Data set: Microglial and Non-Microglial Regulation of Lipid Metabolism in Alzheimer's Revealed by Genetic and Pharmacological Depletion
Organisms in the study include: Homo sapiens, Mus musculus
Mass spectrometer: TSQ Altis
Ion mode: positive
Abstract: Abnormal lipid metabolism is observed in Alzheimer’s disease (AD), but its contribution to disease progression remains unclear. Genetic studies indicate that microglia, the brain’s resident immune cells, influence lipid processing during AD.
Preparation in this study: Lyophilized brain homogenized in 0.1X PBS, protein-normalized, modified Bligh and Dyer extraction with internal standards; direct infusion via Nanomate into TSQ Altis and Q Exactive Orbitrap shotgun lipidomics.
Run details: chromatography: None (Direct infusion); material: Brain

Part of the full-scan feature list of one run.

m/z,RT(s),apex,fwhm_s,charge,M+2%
976.2,376,1.4e5,14,-,-
857.1,376,1.3e5,6,-,-
984.2,376,1.2e5,7,-,-
859.3,376,1.1e5,10,-,-
907.9,376,1.4e5,13,-,-
837.7,376,1.4e5,6,-,-
973.1,376,1.3e5,6,-,-
939.7,376,1.2e5,12,-,-
727.9,377,1.8e5,30,-,-
634.4,377,1.8e5,18,-,-
860.1,377,1.8e5,10,-,-
648.2,377,1.7e5,14,-,-
927.2,377,1.6e5,10,-,-
943.2,377,1.3e5,10,-,-
808.2,378,2.0e5,8,-,-
985.7,378,1.9e5,11,-,-
845.7,378,1.4e5,14,-,-
678.1,379,1.8e5,9,-,-
826.1,379,1.7e5,6,-,-
878.9,379,1.4e5,17,-,-
915.1,379,1.4e5,6,-,-
970.1,379,1.2e5,6,-,-
990.2,380,1.7e5,3,-,-
991.6,380,1.7e5,5,-,-
954.5,380,1.6e5,25,-,-
751.2,380,1.6e5,5,-,-
911.1,380,1.1e5,14,-,-
926.2,380,7.6e4,7,-,-
993.5,380,1.4e5,30,-,-
624.0,380,1.3e5,7,-,-
638.7,380,1.3e5,6,-,-
989.2,380,1.0e5,10,-,-
911.5,381,1.9e5,4,-,-
719.2,381,1.7e5,13,-,-
653.9,381,1.7e5,4,-,-
648.4,381,1.7e5,3,-,-
656.3,381,1.7e5,37,-,-
727.1,381,1.6e5,8,-,-
995.8,381,1.5e5,23,-,-
756.0,381,1.4e5,13,-,-
896.0,381,1.3e5,27,-,-
900.9,381,1.3e5,13,-,-
984.5,381,1.3e5,38,-,-
851.0,381,9.8e4,10,-,-
826.8,382,2.1e5,6,-,-
634.0,382,2.1e5,8,-,-
610.8,382,1.8e5,19,-,-
619.6,382,1.3e5,5,-,-
735.8,382,1.0e5,5,-,-
980.3,383,2.0e5,9,-,-
710.6,383,1.9e5,15,-,-
618.1,383,1.6e5,14,-,-
902.1,383,1.5e5,9,-,-
999.4,383,1.4e5,22,-,-
990.7,383,1.4e5,11,-,-
715.4,384,2.0e5,8,-,-
644.3,384,1.7e5,7,-,-
662.9,384,1.7e5,8,-,-
886.3,384,1.5e5,32,-,-
890.0,384,1.4e5,4,-,-
890.9,384,1.3e5,10,-,-
889.2,384,1.2e5,14,-,-
987.1,384,1.1e5,14,-,-
892.9,384,1.8e5,8,-,-
915.1,384,1.7e5,3,-,-
843.1,384,1.6e5,7,-,-
869.8,384,1.6e5,18,1,-
975.5,384,1.4e5,6,-,-
622.6,385,2.1e5,10,-,-
910.4,385,1.7e5,5,-,-
941.5,385,1.4e5,36,-,-
955.4,385,1.3e5,26,-,-
939.4,385,1.2e5,21,-,-
997.1,385,1.2e5,6,-,-
861.9,385,1.1e5,5,-,-
972.0,385,1.1e5,7,-,-
844.4,386,2.2e5,3,-,-
705.1,386,2.1e5,11,-,-
828.3,386,1.5e5,6,-,-
743.8,386,1.4e5,5,-,-
882.0,386,1.3e5,6,-,-
908.2,386,1.3e5,6,-,-
838.8,386,1.1e5,11,-,-
950.4,386,1.1e5,23,-,-
717.6,387,2.1e5,40,-,-
780.9,387,1.9e5,6,-,-
956.5,387,1.6e5,15,-,-
994.4,387,1.6e5,6,-,-
877.9,387,1.4e5,5,-,-
883.9,387,1.3e5,9,-,-
992.9,387,1.2e5,12,-,-
966.1,387,1.2e5,9,-,-
607.8,388,2.0e5,7,-,-
925.7,388,2.0e5,15,-,-
810.7,388,1.9e5,7,-,-
635.9,388,1.7e5,10,-,-
951.1,388,1.1e5,9,-,-
913.2,388,1.1e5,8,-,-
685.9,388,2.1e5,6,-,-
997.5,388,1.6e5,12,-,-
